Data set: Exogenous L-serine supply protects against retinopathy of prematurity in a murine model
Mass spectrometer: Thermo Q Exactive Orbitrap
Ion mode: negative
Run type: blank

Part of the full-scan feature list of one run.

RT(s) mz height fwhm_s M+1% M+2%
7 330.9985 3.5e4 7 - -
7 130.9297 3.1e4 10 - -
7 138.0181 2.5e4 7 - -
7 94.9954 2.2e4 7 - -
7 144.1095 1.8e4 9 - -
10 233.9228 1.5e4 47 - -
10 197.9924 1.2e4 10 - -
10 234.9309 1.1e4 15 - -
10 223.0269 1.0e4 7 - -
10 198.9895 8.3e3 7 - -
12 310.9007 3.2e4 22 - -
12 155.9453 3.2e4 36 - -
12 485.1322 2.9e4 13 - -
12 499.1482 2.2e4 14 - -
12 212.8332 2.2e4 14 - -
12 513.1633 2.1e4 13 - -
12 208.9330 1.7e4 10 - -
12 117.9272 1.6e4 34 - -
12 235.9521 1.3e4 17 - -
12 134.9715 1.3e4 34 - -
12 221.0293 1.1e4 17 - -
12 293.1781 1.1e4 9 - -
12 176.9277 1.0e4 9 - -
12 187.1073 9.5e3 10 - -
12 272.8820 8.5e3 9 - -
13 163.1112 2.9e4 14 - -
13 267.2316 2.3e4 71 - -
13 195.9043 1.4e4 23 - -
13 205.1583 1.1e4 11 - -
13 471.1161 9.7e3 6 - -
13 396.8640 8.4e3 11 - -
15 94.9958 2.8e4 69 - -
17 207.0106 1.8e4 162 - -
17 82.9528 1.3e4 17 - -
17 217.8344 1.1e4 13 - -
17 109.0187 9.9e3 6 - -
20 178.9822 1.7e4 26 - -
20 99.0549 9.9e3 9 - -
22 135.0184 2.3e4 51 - -
23 215.0559 1.2e4 8 - -
23 182.0556 1.2e4 24 - -
24 228.0988 1.1e4 13 - -
26 84.7978 2.0e4 16 - -
26 69.9272 1.9e4 55 - -
26 471.1168 1.2e4 12 - -
26 202.0799 1.1e4 9 - -
27 78.3963 2.2e4 17 - -
27 254.1034 1.8e4 51 - -
27 238.0720 1.3e4 24 - -
27 115.9382 1.2e4 13 - -
27 158.0581 1.2e4 7 - -
27 213.0960 1.1e4 13 - -
27 132.0279 1.0e4 32 - -
27 126.0180 1.0e4 9 - -
28 132.0289 2.1e4 65 - -
28 110.0709 2.0e4 40 - -
28 174.0850 1.8e4 82 - -
28 145.0140 1.7e4 30 - -
28 145.0584 1.5e4 15 - -
28 183.0296 1.3e4 23 - -
28 153.0402 1.3e4 13 - -
28 124.0137 1.3e4 27 - -
28 194.0556 1.3e4 21 - -
28 148.0865 1.1e4 15 - -
28 162.0531 1.1e4 11 - -
29 254.2193 1.4e4 34 - -
29 256.9597 1.4e4 44 - -
31 265.1194 1.4e4 28 - -
31 575.3874 1.2e4 7 - -
31 273.1092 1.2e4 11 - -
31 150.0485 1.1e4 12 - -
32 162.0405 1.7e4 159 - -
32 233.9832 1.6e4 63 - -
32 202.1082 1.5e4 17 - -
34 221.0292 1.4e4 9 - -
34 100.6961 1.4e4 17 - -
35 128.9660 2.9e4 237 - -
35 107.0554 2.3e4 18 - -
35 156.9426 2.3e4 34 - -
35 94.9963 1.9e4 14 - -
35 327.1894 1.7e4 40 - -
35 125.0534 1.7e4 24 - -
35 184.0693 1.1e4 18 - -
35 168.0400 1.1e4 23 - -
36 222.0769 2.0e4 38 - -
36 78.3957 1.8e4 52 - -
36 204.0512 1.6e4 11 - -
36 135.9435 1.2e4 36 - -
36 109.0595 1.1e4 10 - -
36 167.0445 8.4e3 7 - -
37 135.0378 2.4e4 81 - -
37 217.8344 1.4e4 22 - -
37 906.2565 1.1e4 12 - -
37 187.1074 1.1e4 15 - -
39 177.0402 3.2e4 48 - -
39 271.1301 1.2e4 18 - -
40 120.0426 3.0e4 26 - -
40 84.7980 2.0e4 17 - -
40 239.0673 1.9e4 28 - -
40 178.0970 1.8e4 46 - -
40 115.5940 1.4e4 34 - -
40 145.0384 1.3e4 13 - -
40 198.0405 1.2e4 17 - -
40 132.0826 9.8e3 63 - -
41 214.8314 2.0e4 75 - -
41 134.0616 1.7e4 63 - -
41 284.1252 1.4e4 65 - -
41 203.1035 1.0e4 12 - -
41 122.0473 1.0e4 10 - -
41 202.0800 9.9e3 8 - -
41 187.2433 9.8e3 29 - -
41 229.0909 8.4e3 14 - -
43 95.0601 3.5e4 189 - -
43 144.0425 3.5e4 14 - -
43 235.0723 2.1e4 30 - -
43 96.9835 2.0e4 38 - -
43 202.1083 1.9e4 57 - -
43 93.0194 1.7e4 24 - -
43 227.0924 1.5e4 34 - -
43 203.0753 1.4e4 18 - -
43 231.0873 1.3e4 7 - -
43 294.1097 1.2e4 12 - -
43 309.1515 1.1e4 20 - -
43 216.0511 1.0e4 10 - -
44 78.3958 2.0e4 18 - -
44 145.0584 2.0e4 54 - -
44 153.0765 1.4e4 24 - -
45 108.0440 2.4e4 26 - -
45 143.0810 1.7e4 29 - -
45 148.0864 1.6e4 87 - -
45 156.0300 1.5e4 49 - -
45 247.0934 1.3e4 24 - -
45 215.0559 1.3e4 12 - -
45 91.0444 9.9e3 31 - -
45 157.0584 8.5e3 10 - -
48 124.0137 1.2e4 16 - -
48 141.0290 9.9e3 8 - -
49 77.9683 2.9e4 29 - -
49 222.0702 1.8e4 38 - -
49 178.9822 1.8e4 73 - -
49 82.0478 1.5e4 8 - -
49 219.0986 1.4e4 9 - -
49 127.8957 1.3e4 35 - -
49 82.9528 1.2e4 9 - -
49 129.0318 1.2e4 10 - -
51 217.0909 1.7e4 36 - -
51 305.1254 1.5e4 28 - -
51 906.2461 1.2e4 45 - -
51 168.0398 1.1e4 7 - -
51 208.0823 8.9e3 9 - -
52 125.0705 3.0e4 152 - -
52 239.0672 1.9e4 7 - -
52 241.1193 1.8e4 50 - -
52 203.0671 1.7e4 115 - -
52 232.1189 1.5e4 36 - -
52 186.0849 1.4e4 42 - -
52 245.0778 1.4e4 55 - -
52 251.9939 1.3e4 13 - -
52 629.3338 1.3e4 14 - -
52 191.1062 1.1e4 22 - -
52 87.2975 1.0e4 13 - -
52 244.1020 9.9e3 29 - -
53 178.0718 3.3e4 173 - -
53 253.0830 3.2e4 70 - -
53 270.1096 2.7e4 64 - -
53 126.0657 1.7e4 25 - -
53 111.0378 1.6e4 51 - -
53 258.0982 1.3e4 38 - -
53 263.1038 1.3e4 18 - -
53 280.0940 1.1e4 13 - -
54 192.0511 1.3e4 64 - -
56 96.0189 1.9e4 49 - -
56 85.0394 1.8e4 54 - -
56 258.9198 1.7e4 78 - -
56 109.0029 1.5e4 18 - -
56 139.0055 1.4e4 12 - -
56 155.0445 9.6e3 11 - -
57 160.0694 3.1e4 184 - -
57 93.0445 2.7e4 70 - -
57 141.0654 2.5e4 137 - -
57 173.0565 2.2e4 46 - -
57 178.0800 2.1e4 37 - -
57 154.0395 1.4e4 13 - -
57 238.1083 1.4e4 18 - -
57 209.0818 1.2e4 11 - -
57 117.0273 9.8e3 8 - -
58 137.0534 3.2e4 54 - -
58 119.0474 2.9e4 57 - -
58 242.0782 1.3e4 25 - -
60 128.0338 1.1e4 16 - -
61 78.3963 2.1e4 22 - -
61 217.1080 2.1e4 116 - -
61 125.0535 1.8e4 74 - -
61 309.1517 1.7e4 8 - -
61 134.0620 1.5e4 60 - -
61 462.3725 1.4e4 94 - -
62 187.0974 3.4e4 69 - -
62 213.0959 1.4e4 18 - -
62 143.0469 1.3e4 18 - -
64 112.9841 1.4e4 7 - -
